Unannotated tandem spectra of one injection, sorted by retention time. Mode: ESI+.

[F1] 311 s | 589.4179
[
(97.1020,35)
(213.1130,57)
(259.1516,35)
(325.1481,43)
(383.2062,54)
(401.2198,100)
(402.2175,54)
(415.2417,35)
(416.2407,40)
(451.1944,40)
(451.3170,36)
(470.6669,35)
(481.1989,44)
(547.2105,41)
(553.2955,68)
(554.3054,75)
(556.3069,35)
(571.3069,40)
]

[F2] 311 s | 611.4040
[
(145.1056,93)
(197.0836,100)
(208.0893,76)
(227.0616,96)
(233.1775,73)
(296.9310,87)
(297.1334,82)
(300.1562,80)
(324.1728,65)
(326.0638,85)
(357.2364,73)
(358.7048,80)
(389.2113,84)
(390.9013,80)
(425.1868,65)
(457.1146,80)
(543.1912,71)
(609.2873,87)
]

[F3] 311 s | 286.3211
[
(100.0756,75)
(111.1141,75)
(148.9930,100)
(181.1571,90)
(223.2039,57)
(226.1439,80)
(226.9926,18)
(252.1450,76)
(263.0165,76)
(266.9328,29)
(268.2695,86)
(268.2936,80)
(269.2691,71)
(276.9876,82)
(284.1138,76)
(284.2346,63)
]

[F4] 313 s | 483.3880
[
(244.1953,78)
(249.1396,63)
(251.0625,88)
(300.9356,71)
(315.2170,100)
(318.3302,80)
(339.9090,63)
(366.3048,75)
(391.9088,73)
(419.9299,65)
(429.3080,98)
(444.2086,80)
(446.4133,94)
(448.2273,96)
(461.3660,78)
(480.2734,65)
(481.2377,86)
(481.3905,73)
]

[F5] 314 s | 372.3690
[
(192.7687,34)
(221.0623,37)
(253.2080,31)
(254.2442,100)
(260.2545,35)
(262.0393,31)
(269.2558,35)
(290.9330,50)
(297.9535,41)
(309.0294,35)
(310.9880,29)
(313.0972,27)
(313.2204,33)
(329.9668,42)
(335.8962,38)
(344.2004,47)
(346.8971,34)
(370.2784,27)
]

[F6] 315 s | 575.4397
[
(107.0853,72)
(211.1349,42)
(227.1277,87)
(245.1343,76)
(289.1371,41)
(365.8558,48)
(369.2315,64)
(370.2258,42)
(387.2340,45)
(408.7345,42)
(415.2342,99)
(416.2314,70)
(485.7276,51)
(540.3318,60)
(555.3504,45)
(556.3585,60)
(557.3333,48)
(558.3425,100)
]

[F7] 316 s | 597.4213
[
(97.1010,31)
(213.0734,35)
(269.1515,31)
(336.8929,32)
(351.1430,44)
(354.2038,31)
(380.8900,32)
(391.8422,37)
(415.2479,40)
(425.0719,43)
(429.1847,41)
(458.1193,40)
(485.2628,35)
(495.8806,29)
(497.2420,45)
(555.1060,45)
(584.3248,32)
(595.3400,100)
]

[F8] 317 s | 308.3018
[
(125.0935,77)
(141.0733,75)
(155.1423,77)
(159.1736,100)
(187.0076,58)
(208.9772,46)
(220.1137,42)
(227.0508,83)
(236.1037,75)
(237.0618,87)
(240.8794,85)
(272.8796,71)
(291.1953,62)
(291.2456,67)
(293.1948,87)
(306.6658,96)
]

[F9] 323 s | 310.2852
[
(97.0392,86)
(143.0989,61)
(149.0610,91)
(151.1039,61)
(151.9539,51)
(177.8934,98)
(179.0419,79)
(211.2039,68)
(228.1453,100)
(228.2715,23)
(245.1853,65)
(268.2594,54)
(272.8729,46)
(291.1877,70)
(293.0686,79)
(293.1095,47)
(294.7164,47)
]

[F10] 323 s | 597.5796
[
(156.9470,8)
(168.1053,8)
(193.0507,8)
(207.9112,6)
(229.0810,6)
(240.0831,6)
(247.0741,5)
(277.1962,7)
(307.1608,6)
(309.1275,6)
(310.2347,100)
(311.1592,7)
(311.2327,25)
(312.2336,15)
(346.2119,7)
(372.2322,7)
(471.0596,7)
(595.3242,9)
]

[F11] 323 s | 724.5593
[
(136.0466,9)
(160.9308,10)
(193.1226,12)
(221.1867,10)
(245.1946,9)
(259.0970,9)
(271.1499,12)
(303.1180,10)
(310.2341,10)
(359.0363,9)
(368.9988,9)
(372.2437,11)
(374.2545,11)
(415.4361,9)
(437.1951,100)
(437.2488,9)
(438.1950,20)
(555.3073,11)
]

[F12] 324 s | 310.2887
[
(163.1093,33)
(171.0987,22)
(189.0953,14)
(221.7851,12)
(230.9403,34)
(253.1450,27)
(268.2665,100)
(271.0747,25)
]

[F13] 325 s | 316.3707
[
(98.9679,58)
(135.0005,59)
(152.8163,38)
(197.1200,24)
(218.1240,72)
(224.9497,47)
(226.8549,51)
(253.1356,36)
(261.2318,47)
(262.2234,57)
(269.2627,62)
(273.9460,41)
(279.2325,65)
(298.2529,55)
(301.0915,65)
(314.3180,100)
(314.7831,16)
]

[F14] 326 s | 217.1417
[
(91.0120,100)
(98.1283,22)
(123.1117,66)
(167.0931,80)
(174.9913,50)
(194.8718,64)
(196.8910,73)
(215.0962,83)
]

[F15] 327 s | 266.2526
[
(81.0188,43)
(111.1183,69)
(128.9849,54)
(132.9909,100)
(142.9753,69)
(167.0724,43)
(171.1143,44)
(178.8158,28)
(191.1037,46)
(207.1316,47)
(219.1436,39)
(264.7331,43)
]

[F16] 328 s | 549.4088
[
(213.1142,67)
(266.2181,59)
(283.1721,53)
(299.0024,61)
(303.1598,74)
(305.1674,64)
(454.9856,67)
(458.0811,70)
(460.6828,68)
(490.3746,62)
(493.2387,74)
(510.9901,55)
(526.4996,59)
(526.9837,64)
(538.7665,65)
(542.3105,71)
(546.3823,59)
(547.3503,100)
]

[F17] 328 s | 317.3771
[
(149.0611,33)
(152.1184,27)
(193.7898,44)
(196.9774,43)
(223.1118,30)
(246.1086,33)
(255.0673,25)
(259.0491,32)
(263.2006,23)
(264.3026,31)
(270.1384,25)
(270.9993,38)
(276.9215,30)
(281.1898,33)
(291.1778,28)
(315.2220,100)
(315.2739,23)
(315.3233,26)
]

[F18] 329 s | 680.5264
[
(105.0735,41)
(227.0227,35)
(233.1593,35)
(265.1348,41)
(268.2122,34)
(280.1543,41)
(300.9533,29)
(321.2274,34)
(353.2907,33)
(361.1022,34)
(434.9511,33)
(437.1938,100)
(437.2534,30)
(442.9351,35)
(496.8874,35)
(502.8849,32)
(503.1795,33)
(562.2133,30)
]

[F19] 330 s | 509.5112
[
(124.0075,9)
(190.8699,8)
(199.1647,8)
(209.8585,8)
(221.0034,11)
(236.1160,11)
(236.8872,11)
(245.0888,9)
(266.0038,11)
(266.2077,100)
(267.1572,8)
(267.2117,9)
(278.9485,12)
(366.1871,9)
(380.1564,10)
(382.2584,10)
(449.7964,10)
(450.8099,11)
]

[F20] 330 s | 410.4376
[
(105.0693,58)
(123.1271,92)
(137.1328,62)
(139.1137,94)
(151.1456,54)
(165.0107,71)
(209.0722,52)
(259.0875,51)
(267.0336,100)
(286.1771,57)
(308.9737,78)
(325.1553,55)
(350.3232,55)
(351.9826,65)
(352.9203,68)
(358.3431,71)
(372.2055,52)
(388.2657,57)
]

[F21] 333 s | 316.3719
[
(103.9848,63)
(105.0365,61)
(106.9480,90)
(111.0468,75)
(118.9911,70)
(124.9220,66)
(158.9275,71)
(162.1903,63)
(174.9830,100)
(176.1353,61)
(212.9889,64)
(251.1727,81)
(268.0195,68)
(280.8224,78)
(287.2448,81)
(292.0234,68)
(300.3110,49)
(308.6795,71)
]

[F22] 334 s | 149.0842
[
(104.0458,26)
(105.0320,100)
(105.9565,40)
(123.0454,27)
(124.1139,29)
(128.9826,26)
(130.0039,22)
(131.9648,31)
(132.0653,38)
(133.9611,48)
(147.0910,34)
]

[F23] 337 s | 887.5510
[
(142.9410,76)
(311.1255,100)
(312.1285,43)
(313.1236,49)
(415.5012,49)
(467.1636,44)
(529.1238,38)
(533.9733,40)
(535.2479,34)
(592.1293,40)
(599.2773,40)
(600.2480,43)
(602.2785,33)
(619.2255,33)
(620.8805,41)
(740.1221,33)
(839.2045,41)
(883.3704,41)
]

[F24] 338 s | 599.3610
[
(107.0489,25)
(155.1000,37)
(159.0806,26)
(210.1149,31)
(211.0649,20)
(239.1004,22)
(263.9174,20)
(289.1300,24)
(311.1203,100)
(312.1218,27)
(355.1628,22)
(369.2242,33)
(375.3792,23)
(402.2544,24)
(507.1594,23)
(567.9173,27)
(596.3829,22)
(597.2482,22)
]

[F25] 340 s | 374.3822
[
(176.0745,21)
(185.9585,21)
(188.8980,20)
(192.8764,23)
(192.8957,21)
(235.0558,26)
(255.2328,100)
(256.2301,24)
(270.2689,18)
(282.9005,23)
(291.9010,28)
(292.1459,23)
(314.2318,19)
(317.1985,29)
(350.7772,23)
(350.9263,21)
(358.2484,24)
(372.3159,28)
]

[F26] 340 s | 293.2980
[
(78.8942,11)
(124.1581,12)
(134.8191,5)
(142.1150,13)
(160.1327,100)
(162.0966,9)
(176.9258,16)
(211.9910,12)
(217.1593,14)
(218.8929,12)
(231.9511,17)
(243.0459,8)
(274.2318,14)
(277.2224,13)
]

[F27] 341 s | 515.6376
[
(177.1111,12)
(233.1133,15)
(258.2792,100)
(259.0198,12)
(259.2184,13)
(259.2780,33)
(261.2023,13)
(312.1329,18)
(351.0232,16)
(375.1824,15)
(410.1633,13)
(410.2157,13)
(421.1172,12)
(421.9956,14)
(455.2990,12)
(513.0740,12)
(513.2453,16)
(513.2814,14)
]

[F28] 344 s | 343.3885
[
(171.9792,13)
(194.9684,17)
(235.1105,14)
(235.9290,19)
(238.2117,14)
(240.2307,17)
(242.2552,11)
(255.2294,24)
(281.9471,12)
(282.1577,12)
(282.2777,100)
(284.2943,34)
(286.2101,13)
(307.1358,14)
(317.1379,19)
(324.9321,13)
(326.3042,15)
(340.7639,13)
]

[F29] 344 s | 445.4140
[
(152.9611,87)
(255.1652,69)
(255.2574,78)
(259.1702,96)
(321.1979,56)
(333.1332,100)
(352.1797,95)
(358.1727,76)
(379.9305,75)
(385.2201,62)
(387.3299,75)
(397.2288,80)
(398.7334,76)
(401.8150,75)
(405.0846,64)
(405.1202,62)
(439.2351,71)
(443.3360,58)
]

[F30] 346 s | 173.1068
[
(114.9557,91)
(130.0399,66)
(131.9988,83)
(133.0043,74)
(134.9391,100)
(143.1129,74)
(155.1073,81)
(158.0830,60)
(170.0119,68)
(171.0566,85)
]

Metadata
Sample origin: Homo sapiens
Acquired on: maXis
Material: skin swab
Method: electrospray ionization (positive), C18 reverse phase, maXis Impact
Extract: ethanol-water (1:1)
Clinical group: healthy
Study: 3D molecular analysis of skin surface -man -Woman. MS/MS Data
